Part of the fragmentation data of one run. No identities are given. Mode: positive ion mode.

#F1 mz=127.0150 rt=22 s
# Mass, intensity
64.979, 0.011
78.994, 0.051
94.987, 0.140
109.003, 0.325
112.998, 0.073
127.013, 1.000

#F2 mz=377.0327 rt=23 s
# Mass, intensity
124.935, 0.016
128.954, 0.011
156.963, 0.030
213.025, 1.000
295.028, 0.406
295.089, 0.011
295.148, 0.018
377.032, 0.312

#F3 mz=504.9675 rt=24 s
# Mass, intensity
104.992, 0.246
186.994, 0.762
198.974, 0.013
258.956, 0.044
268.998, 1.000
340.959, 0.023
384.959, 0.012
422.963, 0.638
444.983, 0.031
504.968, 0.352

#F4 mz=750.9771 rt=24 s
# Mass, intensity
186.994, 0.244
268.997, 0.921
351.000, 0.087
422.962, 0.086
433.004, 0.632
515.006, 0.293
586.968, 0.106
668.972, 0.245
669.120, 0.034
750.977, 1.000

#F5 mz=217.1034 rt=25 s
# Mass, intensity
104.993, 0.006
121.100, 0.006
135.002, 0.126
157.019, 0.006
158.027, 0.012
173.077, 0.007
217.103, 1.000

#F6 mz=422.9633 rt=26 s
# Mass, intensity
64.980, 0.015
104.991, 0.314
186.994, 0.553
258.956, 0.177
259.124, 0.018
280.972, 0.015
340.959, 0.045
341.124, 0.015
341.159, 0.024
422.962, 1.000

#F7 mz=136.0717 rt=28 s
# Mass, intensity
65.041, 0.091
68.979, 0.016
109.011, 0.176
136.072, 1.000

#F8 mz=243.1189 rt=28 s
# Mass, intensity
98.973, 0.050
100.977, 0.254
141.051, 0.120
149.093, 0.062
161.016, 0.161
182.979, 0.068
183.065, 0.068
207.138, 0.036
243.117, 1.000

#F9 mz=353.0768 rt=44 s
# Mass, intensity
59.061, 0.070
74.099, 0.150
155.111, 0.103
202.919, 0.039
232.918, 0.021
271.164, 0.068
274.847, 0.114
335.293, 0.227
336.324, 0.227
353.078, 1.000

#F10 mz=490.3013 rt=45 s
# Mass, intensity
74.097, 0.140
75.104, 0.011
119.085, 0.187
313.272, 0.023
415.216, 0.107
429.989, 0.082
455.213, 0.028
455.340, 0.112
473.137, 0.029
490.304, 1.000

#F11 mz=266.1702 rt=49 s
# Mass, intensity
121.030, 0.018
122.032, 0.029
138.963, 0.026
149.022, 0.274
149.055, 0.018
150.026, 0.312
165.003, 0.073
183.012, 0.020
249.171, 0.023
266.172, 1.000

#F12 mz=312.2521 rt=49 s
# Mass, intensity
119.089, 0.039
144.062, 0.380
149.022, 0.095
205.087, 0.047
267.165, 0.039
267.213, 0.134
268.224, 0.192
295.219, 0.062
295.255, 0.041
312.250, 1.000

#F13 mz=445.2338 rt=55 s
# Mass, intensity
59.062, 0.316
59.074, 0.042
102.128, 0.153
236.977, 0.050
341.019, 0.060
362.926, 0.129
384.952, 0.175
385.104, 0.048
427.172, 0.033
445.230, 1.000

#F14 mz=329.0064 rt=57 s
# Mass, intensity
88.113, 0.018
98.984, 0.908
113.060, 0.060
154.062, 0.047
174.992, 0.235
176.989, 0.174
247.001, 0.059
251.000, 0.208
252.999, 0.483
329.004, 1.000

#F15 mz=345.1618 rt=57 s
# Mass, intensity
104.991, 0.136
105.035, 0.177
106.035, 0.166
163.075, 0.495
164.077, 0.455
165.080, 0.254
262.979, 1.000
285.164, 0.079
328.084, 0.239
328.106, 0.072

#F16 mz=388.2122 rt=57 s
# Mass, intensity
105.073, 0.032
129.057, 0.084
163.073, 0.116
259.193, 0.025
328.216, 0.074
343.151, 0.040
343.161, 0.046
371.230, 0.048
371.316, 0.095
388.213, 1.000

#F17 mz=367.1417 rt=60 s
# Mass, intensity
59.060, 0.012
88.112, 0.252
89.115, 0.095
171.118, 0.010
185.039, 0.005
245.102, 0.012
280.094, 0.007
301.136, 0.015
307.225, 0.007
367.141, 1.000

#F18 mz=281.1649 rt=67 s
# Mass, intensity
65.041, 0.041
121.027, 0.038
122.032, 0.033
123.034, 0.036
149.023, 0.656
150.026, 0.715
151.028, 1.000
206.088, 0.069
207.091, 0.120
281.168, 0.121

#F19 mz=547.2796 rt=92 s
# Mass, intensity
59.062, 0.159
59.088, 0.006
119.085, 0.080
133.084, 0.005
339.000, 0.007
460.961, 0.010
503.013, 0.019
530.376, 0.055
547.277, 1.000

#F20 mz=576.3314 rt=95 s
# Mass, intensity
74.097, 0.019
88.112, 0.383
159.064, 0.007
413.291, 0.029
576.332, 1.000

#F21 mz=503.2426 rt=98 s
# Mass, intensity
105.069, 0.187
119.049, 0.042
119.085, 0.308
133.063, 0.040
338.966, 0.066
383.146, 0.045
383.186, 0.075
397.168, 0.054
420.971, 0.109
503.242, 1.000

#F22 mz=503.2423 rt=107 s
# Mass, intensity
105.070, 0.173
119.084, 0.301
133.065, 0.036
223.142, 0.036
262.977, 0.035
293.099, 0.050
338.966, 0.115
383.188, 0.050
420.970, 0.218
503.242, 1.000

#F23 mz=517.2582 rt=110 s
# Mass, intensity
105.069, 0.060
119.086, 0.423
133.064, 0.066
374.941, 0.042
397.167, 0.058
397.200, 0.046
456.942, 0.077
458.292, 0.080
474.956, 0.059
517.258, 1.000

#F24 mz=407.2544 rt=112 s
# Mass, intensity
81.069, 0.053
109.101, 0.077
155.009, 0.905
214.956, 0.140
253.249, 0.199
286.974, 0.199
319.224, 0.052
325.204, 0.053
347.174, 0.137
407.256, 1.000

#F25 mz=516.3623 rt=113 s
# Mass, intensity
104.107, 0.008
131.007, 0.017
161.017, 0.008
327.289, 0.147
333.297, 0.036
413.260, 0.015
456.241, 0.008
457.288, 0.314
465.060, 0.009
516.362, 1.000

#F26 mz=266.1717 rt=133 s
# Mass, intensity
79.059, 0.009
149.023, 0.631
150.027, 0.553
165.007, 0.058
231.168, 0.061
266.172, 1.000

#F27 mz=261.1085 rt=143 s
# Mass, intensity
98.975, 0.639
99.979, 0.127
140.002, 0.137
141.005, 0.197
158.995, 0.093
159.032, 0.125
160.036, 0.161
201.027, 0.063
201.064, 0.088
261.109, 1.000

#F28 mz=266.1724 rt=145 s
# Mass, intensity
101.059, 0.024
121.029, 0.022
122.032, 0.017
149.022, 0.365
150.026, 0.470
165.002, 0.035
191.069, 0.019
206.091, 0.035
231.159, 0.051
266.172, 1.000

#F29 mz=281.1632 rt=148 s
# Mass, intensity
98.974, 0.018
121.028, 0.050
122.032, 0.022
123.033, 0.046
149.023, 0.619
150.026, 0.830
151.027, 1.000
206.089, 0.075
207.090, 0.154
281.165, 0.135

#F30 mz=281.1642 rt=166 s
# Mass, intensity
65.039, 0.021
121.029, 0.040
122.032, 0.040
123.034, 0.023
149.022, 0.532
150.025, 0.795
151.028, 1.000
206.088, 0.043
207.091, 0.158
281.165, 0.127

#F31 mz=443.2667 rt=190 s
# Mass, intensity
131.001, 0.014
309.209, 1.000
323.225, 0.012
327.220, 0.361
345.230, 0.048
365.235, 0.011
383.245, 0.128
401.256, 0.013
443.266, 0.966

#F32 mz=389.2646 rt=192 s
# Mass, intensity
111.050, 0.046
129.054, 0.112
137.018, 0.188
149.030, 0.040
302.972, 0.057
315.225, 0.750
345.014, 0.082
347.136, 0.061
372.317, 0.463
389.264, 1.000

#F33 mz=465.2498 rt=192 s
# Mass, intensity
213.007, 0.085
375.219, 0.042
391.214, 0.277
405.223, 0.132
405.238, 0.060
409.219, 0.159
423.240, 0.044
430.257, 0.050
448.277, 0.057
465.250, 1.000

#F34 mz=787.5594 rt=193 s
# Mass, intensity
309.209, 0.172
327.220, 0.080
383.246, 0.079
401.255, 0.060
443.266, 0.869
635.490, 0.107
653.500, 0.088
695.511, 0.125
727.538, 0.356
787.556, 1.000

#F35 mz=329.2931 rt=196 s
# Mass, intensity
57.072, 0.022
71.088, 0.032
98.984, 0.390
133.096, 0.020
174.991, 0.185
176.988, 0.073
250.998, 0.038
252.996, 0.103
273.270, 0.050
329.294, 1.000

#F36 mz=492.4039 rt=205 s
# Mass, intensity
60.081, 0.036
102.128, 1.000
149.021, 0.034
163.017, 0.027
251.048, 0.107
307.107, 0.249
363.172, 0.444
419.233, 0.452
475.295, 0.443
492.402, 0.354

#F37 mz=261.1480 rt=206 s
# Mass, intensity
98.975, 1.000
99.979, 0.276
140.001, 0.358
140.963, 0.093
141.005, 0.436
158.996, 0.157
159.034, 0.245
159.999, 0.167
160.036, 0.311
201.061, 0.195

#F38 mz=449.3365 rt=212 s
# Mass, intensity
59.062, 1.000
88.114, 0.051
149.020, 0.014
171.151, 0.015
307.050, 0.027
323.035, 0.028
367.283, 0.026
431.337, 0.016
449.332, 0.767

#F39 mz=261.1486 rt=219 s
# Mass, intensity
98.975, 1.000
99.977, 0.162
140.002, 0.300
140.961, 0.084
141.004, 0.232
158.998, 0.166
159.031, 0.134
159.997, 0.192
160.034, 0.288
201.063, 0.097

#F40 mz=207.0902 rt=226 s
# Mass, intensity
121.090, 0.504
123.093, 0.169
132.079, 0.351
151.024, 1.000
165.955, 0.393
165.971, 0.983

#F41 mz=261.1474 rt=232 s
# Mass, intensity
98.975, 1.000
99.979, 0.185
140.001, 0.308
141.007, 0.331
158.996, 0.233
159.035, 0.183
160.002, 0.119
160.035, 0.288
178.047, 0.088
201.057, 0.116

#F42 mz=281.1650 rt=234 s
# Mass, intensity
121.027, 0.042
122.031, 0.032
123.032, 0.034
149.023, 0.538
150.026, 0.817
151.028, 1.000
206.088, 0.075
207.091, 0.129
265.016, 0.020
281.165, 0.151

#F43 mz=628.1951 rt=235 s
# Mass, intensity
223.063, 0.203
266.998, 0.143
281.050, 0.162
297.082, 0.086
341.016, 0.139
355.069, 0.797
371.100, 1.000
429.087, 0.152
445.118, 0.263
628.193, 0.499

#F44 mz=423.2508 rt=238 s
# Mass, intensity
59.069, 0.040
95.085, 0.023
214.945, 0.026
214.988, 0.035
302.973, 0.021
320.981, 0.043
340.936, 0.044
362.937, 0.046
405.364, 0.036
423.254, 1.000

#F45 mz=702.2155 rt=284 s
# Mass, intensity
223.062, 0.147
281.050, 0.156
297.082, 0.107
341.017, 0.260
355.069, 0.646
371.100, 0.610
429.088, 0.440
445.119, 0.421
667.175, 0.116
702.213, 1.000

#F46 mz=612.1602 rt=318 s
# Mass, intensity
207.031, 0.108
223.063, 0.310
266.998, 0.077
281.051, 1.000
297.082, 0.693
299.061, 0.344
355.069, 0.895
373.081, 0.094
595.137, 0.252
612.164, 0.707

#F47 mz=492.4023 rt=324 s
# Mass, intensity
102.128, 1.000
251.046, 0.172
307.109, 0.232
363.172, 0.508
411.089, 0.026
419.234, 0.332
436.234, 0.043
475.296, 0.740
475.435, 0.133
492.403, 0.762

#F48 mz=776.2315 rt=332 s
# Mass, intensity
281.050, 0.139
297.082, 0.067
341.017, 0.125
355.069, 0.382
371.100, 0.398
429.088, 0.208
445.119, 0.223
503.107, 0.140
741.195, 0.152
776.231, 1.000

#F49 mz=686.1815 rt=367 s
# Mass, intensity
223.062, 0.118
266.999, 0.060
281.051, 0.218
297.081, 0.105
299.061, 0.043
355.069, 0.651
371.100, 0.374
373.080, 0.053
429.088, 0.141
686.182, 1.000

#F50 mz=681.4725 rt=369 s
# Mass, intensity
119.085, 0.212
146.981, 0.006
496.260, 0.008
512.359, 0.006
545.379, 0.006
557.508, 0.067
620.196, 0.007
646.281, 0.008
664.455, 0.022
681.473, 1.000

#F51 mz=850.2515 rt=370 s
# Mass, intensity
281.050, 0.078
297.082, 0.036
341.017, 0.086
355.069, 0.400
371.101, 0.303
429.088, 0.151
445.119, 0.193
503.106, 0.051
815.215, 0.142
850.252, 1.000

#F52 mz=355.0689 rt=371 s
# Mass, intensity
73.049, 0.159
166.077, 0.057
175.138, 0.140
199.069, 0.112
265.068, 0.130
266.997, 0.600
285.015, 0.045
310.311, 0.140
338.343, 0.098
355.067, 1.000

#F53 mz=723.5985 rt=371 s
# Mass, intensity
124.998, 0.009
184.071, 0.060
510.524, 0.017
516.507, 0.013
534.529, 0.015
540.532, 0.143
664.523, 0.267
721.281, 0.005
723.597, 1.000

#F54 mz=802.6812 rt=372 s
# Mass, intensity
86.096, 0.063
198.087, 0.025
445.201, 0.080
463.210, 0.056
532.230, 0.108
579.531, 0.023
715.457, 0.311
717.596, 0.027
731.609, 0.046
802.678, 1.000

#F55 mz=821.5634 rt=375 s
# Mass, intensity
556.505, 0.153
579.529, 0.013
680.499, 0.302
739.572, 1.000
764.544, 0.011
803.540, 0.014
821.574, 0.757

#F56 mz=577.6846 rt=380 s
# Mass, intensity
210.181, 0.288
253.249, 0.631
282.044, 1.000
414.291, 0.404
476.014, 0.433
517.936, 0.677
525.894, 0.683
525.929, 0.683
545.525, 0.232

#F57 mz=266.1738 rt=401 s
# Mass, intensity
121.028, 0.067
122.031, 0.060
149.022, 0.815
150.026, 1.000
164.953, 0.023
165.002, 0.045
192.073, 0.035
206.088, 0.074
224.099, 0.029
266.171, 0.668

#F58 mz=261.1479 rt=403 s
# Mass, intensity
98.976, 1.000
99.980, 0.361
116.988, 0.520
140.001, 0.996
158.096, 0.302
159.998, 0.228
160.031, 0.380
178.041, 0.321
201.074, 0.256
243.094, 0.281

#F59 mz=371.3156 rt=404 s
# Mass, intensity
73.048, 0.209
129.053, 0.170
250.968, 0.128
259.186, 0.052
266.998, 0.858
268.976, 0.099
281.048, 0.122
285.010, 0.247
355.069, 1.000
371.317, 0.091

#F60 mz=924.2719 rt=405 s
# Mass, intensity
281.050, 0.054
341.017, 0.070
355.068, 0.258
371.099, 0.271
429.087, 0.189
445.118, 0.150
503.104, 0.032
519.136, 0.036
889.231, 0.129
924.267, 1.000

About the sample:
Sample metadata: run type: standard; method: QTOF positive mode; material: lipid standards
Study: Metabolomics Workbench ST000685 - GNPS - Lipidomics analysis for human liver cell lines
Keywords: Metabolomics Workbench, ST000685, MS analysis
